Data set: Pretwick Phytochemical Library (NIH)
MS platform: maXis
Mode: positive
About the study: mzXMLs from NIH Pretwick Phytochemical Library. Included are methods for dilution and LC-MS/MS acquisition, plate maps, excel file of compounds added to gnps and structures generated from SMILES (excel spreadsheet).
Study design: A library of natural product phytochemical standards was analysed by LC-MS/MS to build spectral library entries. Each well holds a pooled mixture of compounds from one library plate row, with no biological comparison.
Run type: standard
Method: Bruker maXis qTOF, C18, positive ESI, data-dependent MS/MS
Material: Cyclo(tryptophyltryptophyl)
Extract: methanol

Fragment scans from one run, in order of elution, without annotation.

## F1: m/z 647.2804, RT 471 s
strong (>30%): 130.161 138.011 158.956 174.996 219.125 222.951 242.962 364.026 373.308 377.233 383.361 423.191 423.233 535.328 536.327 537.381 537.410 538.400 583.899 585.390 591.377 637.073

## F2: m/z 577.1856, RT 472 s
strong (>30%): 170.936 171.948 189.124 222.948 240.958 242.957 534.844 575.389 575.427
medium (5-30%): 166.930 168.938 188.944 303.794 323.963 346.783 375.199 411.139 496.378 574.310 574.414 574.448 575.308

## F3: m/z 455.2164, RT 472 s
strong (>30%): 137.133 166.116 276.097 351.096 385.172 386.176
medium (5-30%): 320.209 338.198 445.687

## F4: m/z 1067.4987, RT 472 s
strong (>30%): 553.369 554.370
medium (5-30%): 165.165 181.155 184.884 262.189 299.050 313.183 326.954 420.903 472.109 508.714 537.397 538.400 550.337 552.428 555.367 556.357 560.835 647.458 692.910 864.797

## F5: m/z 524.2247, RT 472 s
strong (>30%): 166.136 181.128 184.887 186.055 222.951 225.105 270.327 282.065 292.151 298.358 353.232 355.225 412.400 469.229 487.304 506.338 521.470 521.811 522.025 522.389 522.601

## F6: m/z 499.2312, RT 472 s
strong (>30%): 145.983 188.113 287.813 320.865 326.864 357.118 365.098 383.814 417.285 496.409 497.323

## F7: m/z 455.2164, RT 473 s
strong (>30%): 120.984 140.172 172.112 184.888 185.893 189.015 227.131 253.123 265.944 287.132 299.070 330.892 385.184 411.379 424.775
medium (5-30%): 282.082

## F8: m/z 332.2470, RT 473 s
strong (>30%): 119.085 150.110 152.991 240.267 262.154 287.149 316.183
medium (5-30%): 318.726

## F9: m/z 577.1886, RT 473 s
strong (>30%): 111.960 185.879 240.959 242.954 306.889 321.739 369.305 371.166 409.152 443.211 512.821 557.673 574.389 575.410 575.424
medium (5-30%): 168.939 169.936 241.967 309.159 311.294 331.157 411.159

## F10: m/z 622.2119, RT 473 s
strong (>30%): 146.079 171.017 209.082 224.947 240.957 242.957 331.110 341.357 346.776 371.231 404.741 409.143 537.400 539.364 549.749 564.405 579.335 585.877 619.412 619.702 620.415 620.444

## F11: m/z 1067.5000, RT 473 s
strong (>30%): 537.400 553.369
medium (5-30%): 174.158 175.956 282.965 315.081 347.110 352.903 357.148 362.934 373.185 375.141 485.785 538.419 551.381 552.328 553.226 554.373 555.371 556.379 560.525 831.541

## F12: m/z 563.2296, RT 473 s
strong (>30%): 199.097 223.029 261.150 421.287 433.358 445.275 452.316 497.279 500.346 547.404 560.492 560.527 561.390
medium (5-30%): 193.028 212.921 295.877 482.365 485.430 529.312 532.352 552.945 560.346

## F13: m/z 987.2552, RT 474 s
strong (>30%): 116.052 172.114 471.103 472.106 473.102
medium (5-30%): 117.054 118.049 123.095 128.144 173.121 174.107 184.886 217.104 286.032 397.161 425.961 454.163 472.844 473.351 474.111 475.102 476.760

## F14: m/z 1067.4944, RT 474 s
strong (>30%): 537.387 552.309 553.371 554.371 555.366
medium (5-30%): 197.970 296.858 313.181 316.187 338.755 352.182 352.810 356.077 360.058 444.171 495.855 523.199 531.939 538.375 551.402 551.869 1064.756

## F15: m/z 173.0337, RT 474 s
strong (>30%): 128.050 143.074 145.079 156.061 156.078 157.093 158.094 159.094 160.103

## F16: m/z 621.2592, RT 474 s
strong (>30%): 124.084 143.114 188.949 196.955 224.951 240.957 242.956 409.145 411.164 537.399 538.388 577.331 578.340 579.335
medium (5-30%): 102.066 123.119 186.963 198.940 263.041 280.050 303.059 617.914

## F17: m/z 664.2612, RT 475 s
strong (>30%): 158.964 172.112 226.091 233.194 277.067 283.259 292.070 311.286 322.865 333.329 371.158 371.227 418.689 436.279 456.155 509.204 627.898 658.387 661.442 661.521 662.372 662.443

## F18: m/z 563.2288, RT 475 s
strong (>30%): 148.109 158.960 197.081 208.133 226.958 230.246 230.826 249.259 282.273 357.152 388.169 389.248 392.198 451.229 503.333 532.357 533.321 542.832 560.394 561.217 561.311 561.391

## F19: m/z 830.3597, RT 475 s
strong (>30%): 277.107 310.154 390.015 537.385 546.295 656.415 768.545 828.563
medium (5-30%): 97.027 195.116 205.112 231.123 233.018 260.155 271.156 306.164 315.105 430.231 478.304 481.286 657.764 715.306

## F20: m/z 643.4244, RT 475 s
strong (>30%): 121.014 123.006 130.076 130.157 136.991 137.008 138.013 171.012 283.270 299.187 311.296 320.147 343.172 362.162 371.174 373.298 391.305 535.317 537.388 538.555 641.905 643.432

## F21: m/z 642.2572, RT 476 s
strong (>30%): 117.071 121.013 130.155 135.080 152.961 153.013 156.980 158.076 161.059 169.001 171.015 173.006 195.063 234.149 283.296 311.298 312.303 373.293 537.392 555.382 639.401 639.433

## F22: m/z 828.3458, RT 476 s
strong (>30%): 109.098 183.102 207.138 226.953 227.161 257.138 269.118 277.115 288.162 297.115 306.175 334.165 340.853 343.194 347.169 382.197 537.393 544.314 658.429 684.725 771.550 826.608

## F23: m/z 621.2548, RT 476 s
strong (>30%): 240.959 242.952 409.140 411.154 537.394 538.397 577.337 579.329
medium (5-30%): 125.132 140.944 182.933 224.950 235.055 287.270 333.253 560.529 578.337 584.382 597.958 618.642 618.751 619.434

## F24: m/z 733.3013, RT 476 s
strong (>30%): 171.083 187.077 205.075 205.095 217.083 219.065 233.080 239.094 243.937 251.081 283.257 294.131 391.279 437.302 500.324 537.390 563.394 597.238 672.443 673.463 676.449 730.497

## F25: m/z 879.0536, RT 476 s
strong (>30%): 158.963 172.116 217.115 226.950 471.102 472.111 473.102 474.106
medium (5-30%): 129.987 173.790 198.239 227.969 247.099 271.008 348.074 365.142 475.088 476.117 538.383 539.392 623.935 647.443

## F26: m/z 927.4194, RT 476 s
strong (>30%): 174.108 262.051 411.261 537.392 538.394 565.947 923.009 924.021
medium (5-30%): 216.101 226.948 243.954 249.102 321.193 385.309 430.925 442.210 539.397 566.951 620.906 689.488 792.014 925.607

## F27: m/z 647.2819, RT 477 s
strong (>30%): 95.080 121.015 124.015 130.160 137.008 139.005 171.016 185.074 223.095 280.140 375.303 423.188 423.231 424.207 457.193 535.320 536.315 536.348 537.379 538.415 618.553 642.929

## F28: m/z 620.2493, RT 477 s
strong (>30%): 220.988 240.960 242.957 309.320 411.147 537.390 577.342 579.330 617.434
medium (5-30%): 134.071 168.939 170.942 175.033 177.120 197.002 226.942 240.996 241.962 329.168 409.150 412.144 538.384

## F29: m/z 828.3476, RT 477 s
strong (>30%): 125.910 131.054 187.077 193.081 219.075 220.128 282.149 288.155 291.166 302.166 328.157 334.168 386.333 439.148 448.245 486.283 537.384 656.403 658.426 697.781 764.521 825.571

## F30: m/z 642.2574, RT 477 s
strong (>30%): 130.158 153.004 161.055 171.013 172.115 181.049 201.862 255.240 261.114 276.058 312.308 373.306 391.309 423.203 456.861 477.312 521.657 537.390 542.841 598.413 625.363 639.405

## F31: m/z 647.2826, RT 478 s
strong (>30%): 223.100 423.202 535.316 537.334
medium (5-30%): 131.088 148.078 167.066 185.084 192.169 205.084 213.092 216.139 284.155 365.189 375.927 424.211 480.267 536.326 539.359 578.141 621.906 645.471

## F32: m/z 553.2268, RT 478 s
strong (>30%): 550.626 551.342 551.625
medium (5-30%): 158.958 177.133 212.985 216.927 223.061 265.159 267.289 296.333 297.334 298.347 311.150 313.175 314.194 326.317 383.205 463.936 469.133 471.369 536.502

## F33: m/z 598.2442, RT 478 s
strong (>30%): 114.133 123.088 133.083 178.997 195.992 229.184 242.834 264.968 283.256 296.330 349.185 368.226 369.197 384.328 413.200 435.294 485.271 505.367 537.384 552.364 566.998 596.338

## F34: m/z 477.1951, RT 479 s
strong (>30%): 149.019 153.055 171.009 172.113 181.077 184.892 288.012 336.732 339.264 364.246 365.190 365.220 366.186 366.198 395.362 417.284 446.270 475.086 475.305 475.379
medium (5-30%): 399.214 474.967

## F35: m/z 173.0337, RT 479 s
strong (>30%): 129.063 130.069 137.144 145.078 147.096 156.088 159.096 160.100
medium (5-30%): 158.088 170.094

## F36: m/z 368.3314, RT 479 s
strong (>30%): 110.008 216.857 266.116 273.142 283.283 284.285 306.108 324.325 329.236 350.130 352.133
medium (5-30%): 326.821

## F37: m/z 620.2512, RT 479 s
strong (>30%): 240.957 409.143 577.333
medium (5-30%): 164.945 168.935 170.930 186.948 189.943 222.947 227.122 241.960 242.951 310.311 411.140 489.551 494.942 537.402 549.351 578.342 579.340 617.428 618.334

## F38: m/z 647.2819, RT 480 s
strong (>30%): 213.074 535.324 536.333 645.459
medium (5-30%): 121.015 133.059 135.006 139.079 151.076 195.060 223.103 251.135 280.165 414.262 482.819 514.165 522.115 537.337 537.371 537.398 538.406 621.454

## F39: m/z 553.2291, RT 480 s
strong (>30%): 267.781 298.339 380.401 550.630 551.609 551.643
medium (5-30%): 115.965 129.989 145.054 155.070 182.892 182.933 191.182 237.100 313.166 397.145 505.031 549.473 549.613 551.368 551.376 551.431

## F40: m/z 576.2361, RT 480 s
strong (>30%): 107.008 127.144 240.962 242.957 409.146 411.149 573.382 573.412
medium (5-30%): 186.944 188.938 196.946 217.103 254.245 287.138 289.155 309.131 448.936 513.253 517.378 528.414 547.990 570.306

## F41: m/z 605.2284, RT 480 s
strong (>30%): 537.393 538.393
medium (5-30%): 105.094 128.950 149.043 180.007 253.177 318.818 346.783 361.153 369.203 371.234 429.380 523.594 539.382 540.395 574.396 576.912 577.380 603.404 603.484 603.684

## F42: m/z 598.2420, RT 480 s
strong (>30%): 158.958 177.106 194.992 196.134 205.144 220.932 228.998 333.191 349.226 365.227 391.045 483.812 528.382 537.385 538.416 550.285 573.285 575.680 595.363 596.369
medium (5-30%): 200.856 562.349

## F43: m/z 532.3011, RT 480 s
strong (>30%): 105.001 111.117 117.039 140.144 143.015 158.968 173.908 193.050 195.032 264.065 271.149 286.154 317.136 329.236 369.201 403.128 420.294 514.386 529.372 529.405 529.824 530.417

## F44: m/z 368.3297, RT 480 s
strong (>30%): 184.890 208.096 211.851 216.980 218.089 226.951 238.137 261.104 283.260 311.884 323.154 324.324 325.322 341.364 342.998 361.244 362.888 364.041 364.740
medium (5-30%): 171.825

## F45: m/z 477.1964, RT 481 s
strong (>30%): 107.049 125.061 153.057 365.194 417.300 452.438 475.320
medium (5-30%): 116.054 135.043 149.024 163.105 171.063 171.095 172.120 173.111 264.178 305.160 305.169 306.180 459.322 474.373 475.379

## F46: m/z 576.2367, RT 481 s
strong (>30%): 144.075 166.087 168.937 229.826 240.957 291.233 332.857 409.155 553.666 574.393
medium (5-30%): 133.085 211.104 212.161 270.933 371.196 455.339 555.850 557.085 568.843 573.385 573.410 574.434

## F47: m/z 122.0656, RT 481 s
strong (>30%): 106.065 107.073 120.101
medium (5-30%): 108.069

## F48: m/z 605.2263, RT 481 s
strong (>30%): 537.393
medium (5-30%): 129.989 180.981 210.988 253.982 267.009 268.094 367.192 472.229 475.496 517.211 537.530 538.392 539.396 559.860 568.373 575.894 602.419 602.570 603.269 603.400 603.455

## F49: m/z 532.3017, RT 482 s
strong (>30%): 95.088 143.016 143.040 156.076 175.038 349.170 463.186 529.392 530.412
medium (5-30%): 115.022 144.013 173.074 198.186 234.152 277.150 284.145 305.983 329.241 331.116 444.326 516.392 529.355

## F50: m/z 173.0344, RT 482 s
strong (>30%): 115.054 127.061 128.059 144.078 145.075 146.089 155.068 156.066 157.097 158.095 159.090 160.102 161.098 171.103

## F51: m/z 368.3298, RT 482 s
strong (>30%): 109.100 121.100 127.890 179.069 214.137 214.883 250.177 310.185 315.175 324.321 329.279 351.241
medium (5-30%): 362.376

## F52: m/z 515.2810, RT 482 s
strong (>30%): 115.022 133.033 143.016
medium (5-30%): 106.000 113.079 134.034 144.020 144.039 145.008 158.960 161.025 172.116 181.032 194.122 207.098 268.821 270.962 341.309 449.008 460.018 513.380 513.435

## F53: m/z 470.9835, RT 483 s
strong (>30%): 116.052 172.116
medium (5-30%): 117.056 128.145 130.990 147.038 153.060 158.963 163.197 173.119 174.112 205.977 207.875 208.130 221.086 221.139 237.941 271.313 285.028 365.098 428.470 468.806

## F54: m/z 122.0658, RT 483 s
strong (>30%): 106.065 107.071 107.089
medium (5-30%): 96.018 105.949 106.100 106.133

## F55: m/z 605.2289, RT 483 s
strong (>30%): 537.392 538.396
medium (5-30%): 128.961 179.005 184.892 197.976 216.986 256.915 359.023 369.224 406.889 437.252 457.345 485.863 493.306 529.586 539.396 554.368 570.334 601.491 602.839 603.443

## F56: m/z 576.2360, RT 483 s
strong (>30%): 240.958 473.320 573.383 574.414
medium (5-30%): 100.117 135.006 168.939 179.101 196.955 241.967 249.149 260.898 300.755 307.311 329.232 371.165 399.182 441.231 461.295 541.418 573.420 574.342

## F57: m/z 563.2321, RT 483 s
strong (>30%): 158.966 190.124 226.953 388.236 500.363 518.320 527.312 532.359 532.847 533.369 536.271 542.636 559.926 561.394
medium (5-30%): 175.953 179.066 236.127 282.282 501.364 504.427 558.829 558.923

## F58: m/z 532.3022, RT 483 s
strong (>30%): 107.972 115.022 117.011 143.018 144.023 220.181 221.133 229.000 301.906 342.265 344.260 365.178 369.235 377.832 488.913 496.839 506.602 516.143 522.466 529.398 529.563 530.411

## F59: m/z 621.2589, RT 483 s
strong (>30%): 145.080 224.961 240.960 242.954 243.126 409.146 409.185 526.869 537.396 554.365 577.340 578.336 579.334 585.371 585.901 618.455 619.427 619.481
medium (5-30%): 224.931 243.968 310.332 563.298

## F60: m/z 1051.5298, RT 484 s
strong (>30%): 537.394 538.399
medium (5-30%): 539.397
